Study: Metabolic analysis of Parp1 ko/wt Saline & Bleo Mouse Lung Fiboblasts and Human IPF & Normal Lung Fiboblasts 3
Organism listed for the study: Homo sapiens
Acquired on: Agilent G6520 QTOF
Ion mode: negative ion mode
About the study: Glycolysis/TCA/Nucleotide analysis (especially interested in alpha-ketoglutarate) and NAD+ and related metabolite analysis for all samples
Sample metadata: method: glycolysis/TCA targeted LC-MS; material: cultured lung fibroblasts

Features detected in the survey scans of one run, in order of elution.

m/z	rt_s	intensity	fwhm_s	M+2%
584.246	332	1.9e3	32	-
216.036	332	1.7e3	61	-
292.164	332	1.6e3	19	-
275.053	332	1.3e3	5	-
538.189	334	1.6e3	44	-
185.153	335	2.2e3	34	-
299.000	335	8.4e2	6	-
340.991	335	7.7e2	10	-
135.011	336	1.4e3	6	-
174.991	336	1.1e3	9	-
293.176	337	2.7e3	23	-
296.133	337	1.4e3	32	-
484.279	337	7.8e2	10	-
117.074	338	2.0e3	45	-
340.159	338	9.6e2	32	-
176.986	338	9.5e2	15	-
357.927	338	9.0e2	10	-
586.244	338	8.6e2	21	-
249.031	339	2.0e3	14	-
518.281	339	1.3e3	33	-
248.577	339	1.1e3	10	-
357.182	339	1.0e3	32	-
490.248	339	7.8e2	23	-
277.178	340	2.7e3	16	-
280.213	340	1.7e3	10	-
197.074	340	1.3e3	18	-
150.936	340	9.4e2	10	-
294.175	340	9.0e2	15	-
388.167	341	1.3e3	29	-
198.072	342	3.4e3	48	-
208.070	342	1.2e3	8	-
241.077	342	1.1e3	10	-
436.161	342	1.0e3	12	-
262.130	342	8.5e2	18	-
221.014	343	1.2e3	38	-
218.029	343	9.2e2	16	-
221.064	344	8.5e2	26	-
336.148	344	7.7e2	24	-
221.011	345	1.5e3	37	-
138.019	345	1.2e3	31	-
616.282	345	7.7e2	18	-
329.248	345	7.6e2	23	-
240.079	346	2.4e3	72	-
101.023	346	2.1e3	48	-
775.388	346	1.2e3	32	-
298.997	346	1.0e3	16	-
201.037	346	9.5e2	9	-
341.108	346	9.0e2	25	-
614.281	348	2.2e3	37	-
373.173	349	2.6e3	33	-
271.227	349	1.6e3	36	-
592.253	349	1.2e3	47	-
455.174	349	1.0e3	63	-
213.184	349	9.4e2	10	-
594.251	349	8.0e2	39	-
197.069	350	1.0e3	5	-
248.079	351	3.0e3	172	-
616.276	351	1.1e3	34	-
871.384	352	1.9e3	40	-
615.273	352	8.7e2	13	-
209.117	352	8.7e2	12	-
436.160	353	1.7e3	8	-
265.152	353	1.5e3	48	-
275.160	353	1.0e3	34	-
509.286	353	8.7e2	26	-
241.077	354	1.6e3	6	-
215.162	354	9.4e2	17	-
262.130	354	8.6e2	13	-
807.274	355	8.6e2	14	-
436.157	356	1.8e3	34	-
359.124	356	1.5e3	5	-
978.976	357	3.4e3	29	-
371.160	357	2.1e3	35	-
713.278	357	8.4e2	36	-
297.151	357	8.4e2	31	-
172.962	358	1.7e3	9	-
849.353	358	8.3e2	50	-
680.243	358	8.0e2	33	-
872.387	358	7.8e2	39	-
711.282	359	1.7e3	51	-
807.284	359	1.4e3	8	-
873.383	359	8.7e2	38	-
160.097	359	7.9e2	50	-
209.070	359	7.7e2	21	-
453.176	360	2.6e3	53	-
241.073	360	1.3e3	24	-
422.176	360	1.3e3	34	-
138.019	360	1.1e3	52	-
792.568	360	1.1e3	97	-
712.277	361	2.3e3	60	-
325.177	361	1.9e3	27	-
235.174	361	7.6e2	8	-
293.180	362	1.2e3	8	-
969.381	362	1.1e3	29	-
305.019	362	1.1e3	44	-
327.227	362	9.9e2	31	-
183.007	362	9.6e2	31	-
757.978	362	9.1e2	51	-
477.219	363	1.1e3	14	-
388.174	363	1.1e3	7	-
335.221	364	1.2e3	62	-
477.214	364	1.1e3	36	-
398.119	364	7.6e2	20	-
147.045	365	2.6e3	31	-
176.988	365	1.4e3	56	-
344.136	365	1.1e3	27	-
968.383	365	1.0e3	59	-
188.998	365	7.6e2	7	-
352.219	366	9.8e2	30	-
341.110	366	8.9e2	7	-
405.146	366	8.8e2	7	-
257.234	366	8.1e2	9	-
244.084	367	1.8e3	69	-
302.102	367	1.4e3	34	-
277.182	367	7.8e2	7	-
130.080	368	2.1e3	14	-
364.187	368	1.3e3	27	-
221.062	368	9.6e2	20	-
359.133	368	8.7e2	13	-
693.259	368	7.7e2	26	-
967.380	369	2.1e3	61	-
241.077	369	1.3e3	14	-
461.188	369	1.1e3	31	-
736.268	369	1.0e3	22	-
479.165	369	8.4e2	13	-
349.203	371	9.9e2	21	-
169.123	371	9.2e2	39	-
225.074	371	9.0e2	6	-
183.005	371	8.8e2	4	-
539.184	372	2.9e3	48	-
150.040	372	2.2e3	46	-
171.099	372	1.5e3	4	-
429.111	372	8.6e2	28	-
248.582	372	8.3e2	32	-
147.078	373	1.4e3	12	-
150.934	373	1.1e3	34	-
221.069	373	9.1e2	14	-
221.121	374	1.4e3	27	-
340.991	375	8.7e2	53	-
221.012	375	8.1e2	13	-
303.230	376	2.1e3	9	-
153.008	376	1.3e3	10	-
265.154	377	1.3e3	12	-
293.174	377	9.6e2	22	-
717.286	377	9.1e2	33	-
283.086	378	2.2e3	49	-
125.002	378	1.5e3	40	-
173.005	378	8.3e2	11	-
181.015	378	8.3e2	13	-
443.182	378	7.7e2	40	-
464.170	379	8.1e2	34	-
479.163	379	7.9e2	8	-
807.277	380	2.1e3	64	-
149.044	380	9.9e2	50	-
347.009	381	9.4e2	42	-
469.103	382	1.7e3	20	-
770.292	382	1.3e3	23	-
688.249	383	1.8e3	90	-
442.123	383	1.3e3	57	-
357.930	383	1.3e3	72	-
577.162	383	1.2e3	29	-
269.242	383	1.0e3	13	-
257.096	383	1.0e3	17	-
320.061	383	9.3e2	15	-
999.018	383	9.2e2	77	-
551.171	384	3.3e3	66	-
226.048	384	1.0e3	19	-
240.082	384	8.2e2	27	-
573.215	385	3.1e3	56	-
809.279	385	1.0e3	50	-
387.178	386	2.4e3	12	-
969.382	386	1.0e3	22	-
279.231	387	1.8e3	8	-
1007.995	387	1.3e3	9	-
891.289	387	1.0e3	54	-
796.281	387	9.0e2	13	-
299.201	387	8.2e2	12	-
405.145	388	3.1e3	42	-
150.042	388	2.0e3	23	-
832.267	388	1.4e3	45	-
808.274	389	2.9e3	62	-
1063.380	389	1.4e3	54	-
770.297	389	1.4e3	35	-
429.113	389	1.2e3	11	-
174.991	389	1.1e3	59	-
540.188	389	1.1e3	34	-
607.132	389	8.9e2	80	-
575.162	390	2.9e3	46	-
173.115	390	9.4e2	7	-
173.009	390	8.6e2	10	-
293.179	390	8.4e2	7	-
635.190	391	8.4e2	42	-
378.088	392	1.5e3	99	-
451.091	392	1.4e3	29	-
577.159	392	1.1e3	21	-
226.049	392	9.9e2	27	-
550.176	393	1.7e3	66	-
486.182	393	1.3e3	51	-
450.204	395	1.3e3	52	-
248.579	395	1.0e3	19	-
78.958	395	8.6e2	12	-
211.062	395	7.9e2	32	-
293.174	395	7.7e2	11	-
302.099	396	1.6e3	63	-
149.047	396	1.1e3	14	-
796.279	396	8.3e2	14	-
380.984	396	8.1e2	19	-
217.009	397	3.4e3	17	-
634.186	397	2.7e3	67	-
303.234	397	1.3e3	21	-
432.144	398	1.6e3	67	-
311.169	398	1.6e3	41	-
636.187	398	1.3e3	47	-
158.123	398	1.0e3	23	-
221.069	398	9.2e2	22	-
279.231	398	1.3e3	8	-
147.085	399	8.1e2	10	-
635.186	399	8.0e2	36	-
349.200	400	1.4e3	36	-
265.147	400	1.1e3	60	-
187.119	401	7.8e2	9	-
969.373	402	9.7e2	15	-
198.073	402	9.5e2	10	-
257.235	402	8.4e2	15	-
335.217	403	7.5e2	10	-
244.086	404	1.4e3	7	-
297.150	404	8.2e2	26	-
279.228	405	1.2e3	21	-
187.124	405	1.2e3	9	-
172.009	405	9.5e2	16	-
183.006	406	9.6e2	36	-
417.072	406	8.1e2	23	-
295.072	407	2.1e3	96	-
199.167	407	1.1e3	21	-
389.192	407	9.3e2	27	-
385.174	407	7.8e2	23	-
249.034	409	1.8e3	25	-
482.123	409	1.4e3	11	-
305.019	409	9.9e2	31	-
177.040	409	9.0e2	31	-
193.053	410	2.0e3	102	-
121.032	410	1.5e3	67	-
152.931	410	1.0e3	19	-
173.112	411	7.8e2	13	-
92.927	412	1.0e3	80	-
293.178	412	9.5e2	7	-
609.132	412	7.8e2	74	-
357.934	413	9.7e2	7	-
151.046	413	9.3e2	12	-
451.090	414	1.8e3	58	-
223.021	414	1.1e3	81	-
302.101	414	8.2e2	15	-
177.035	415	9.1e2	10	-
450.092	416	1.3e3	40	-
417.068	416	8.0e2	14	-
690.248	417	1.5e3	80	-
192.986	417	1.1e3	15	-
138.020	417	9.5e2	17	-
150.934	418	1.1e3	51	-
906.336	418	9.1e2	18	-
788.312	418	8.8e2	27	-
649.234	419	1.9e3	24	-
92.025	419	1.2e3	41	-
296.136	419	1.1e3	34	-
453.172	419	9.7e2	4	-
176.989	420	1.3e3	43	-
174.992	420	8.8e2	11	-
994.027	420	8.2e2	184	-
708.305	421	1.1e3	51	-
303.233	421	1.0e3	23	-
239.078	421	1.0e3	8	-
133.015	421	9.4e2	13	-
136.891	422	1.8e3	129	-
137.035	422	1.4e3	6	-
212.002	422	1.3e3	20	-
199.169	422	8.9e2	10	-
223.022	423	1.0e3	7	-
241.073	423	8.6e2	44	-
187.103	425	1.1e3	33	-
241.069	425	9.4e2	17	-
292.226	425	7.6e2	20	-
151.045	426	8.1e2	8	-
350.028	426	8.0e2	45	-
261.058	427	2.2e3	117	-
374.168	427	8.9e2	28	-
453.175	427	7.8e2	17	-
133.012	428	1.0e3	18	-
757.979	428	8.4e2	67	-
198.077	428	8.2e2	22	-
165.978	429	2.7e3	12	-
357.931	429	1.0e3	26	-
158.124	429	8.1e2	72	-
157.013	430	1.0e3	32	-
249.146	430	9.3e2	27	-
129.053	430	8.6e2	29	-
138.020	430	8.5e2	11	-
352.077	431	1.2e3	7	-
796.243	431	9.6e2	53	-
497.146	431	9.6e2	26	-
141.089	431	8.1e2	26	-
128.035	432	1.9e3	188	-
192.985	432	1.0e3	7	-
183.005	433	1.3e3	33	-
647.315	433	8.6e2	21	-
340.991	433	8.5e2	60	-
181.007	433	7.8e2	8	-
1036.074	433	7.5e2	19	-
199.169	434	1.4e3	96	-
393.223	434	1.1e3	12	-
116.073	434	9.1e2	7	-
299.002	434	8.4e2	8	-
982.293	434	7.8e2	6	-
274.050	434	7.7e2	7	-
249.032	435	2.0e3	36	-
512.268	436	1.8e3	25	-
377.231	436	1.6e3	44	-
281.249	437	2.4e3	10	-
707.307	437	1.0e3	61	-
417.224	437	9.9e2	22	-
352.082	438	1.3e3	22	-
349.200	439	1.9e3	23	-
298.997	439	9.0e2	8	-
347.009	439	8.5e2	30	-
346.143	439	8.2e2	6	-
1009.025	440	7.6e2	63	-
248.080	441	1.9e3	10	-
305.018	442	9.0e2	7	-
645.301	443	1.8e3	24	-
233.118	443	1.7e3	25	-
375.216	443	1.1e3	25	-
152.931	443	7.9e2	24	-
157.014	444	8.6e2	8	-
585.329	444	7.7e2	31	-
643.287	446	3.3e3	23	-
890.588	446	1.6e3	22	-
319.093	446	1.6e3	17	-
242.218	446	1.1e3	12	-
889.578	446	9.4e2	21	-
886.555	448	1.5e3	19	-
442.243	448	1.1e3	16	-
214.117	448	8.4e2	17	-
621.298	449	3.1e3	25	-
888.574	449	1.9e3	18	-
892.604	449	1.4e3	20	-
151.049	449	8.3e2	18	-
142.021	449	7.8e2	7	-
193.053	450	2.4e3	143	-
61.989	450	2.3e3	16	-
884.540	450	1.3e3	18	-
891.589	450	1.0e3	22	-
279.228	450	9.3e2	6	-
293.178	450	8.2e2	12	-
883.530	450	8.1e2	19	-
176.044	451	2.4e3	151	-
88.040	451	1.4e3	31	-
150.934	451	1.3e3	57	-
867.597	451	8.7e2	11	-
540.142	451	7.6e2	48	-
121.033	452	1.3e3	44	-
880.515	452	1.2e3	17	-
369.228	452	1.1e3	23	-
265.149	452	1.1e3	9	-
138.021	453	1.1e3	32	-
663.319	453	1.1e3	26	-
882.525	454	1.5e3	17	-
848.545	454	1.1e3	27	-
664.415	455	7.9e2	28	-
299.003	456	1.1e3	13	-
854.497	456	7.8e2	22	-
145.087	457	2.0e3	20	-
865.576	457	1.8e3	37	-
271.207	457	1.7e3	6	-
860.542	457	1.5e3	30	-
151.042	457	7.9e2	22	-
235.177	458	1.1e3	19	-
185.115	458	1.0e3	11	-
183.009	458	8.4e2	6	-
299.200	458	8.2e2	50	-
253.216	459	2.4e3	124	-
129.091	459	2.2e3	28	-
498.288	459	1.4e3	53	-
703.448	459	8.9e2	24	-
293.173	459	8.6e2	9	-
194.092	459	7.7e2	24	-
159.102	460	2.1e3	22	-
239.066	460	1.1e3	10	-
316.192	461	2.4e3	26	-
608.320	461	1.4e3	31	-
858.526	461	1.3e3	24	-
856.507	461	1.0e3	21	-
313.214	461	1.0e3	12	-
379.243	461	9.8e2	8	-
334.209	462	2.5e3	29	-
242.218	462	1.0e3	20	-
165.041	462	8.3e2	28	-
303.230	463	1.5e3	27	-
248.077	463	1.2e3	7	-
223.023	463	1.2e3	12	-
235.180	463	1.2e3	21	-
242.214	463	1.1e3	16	-
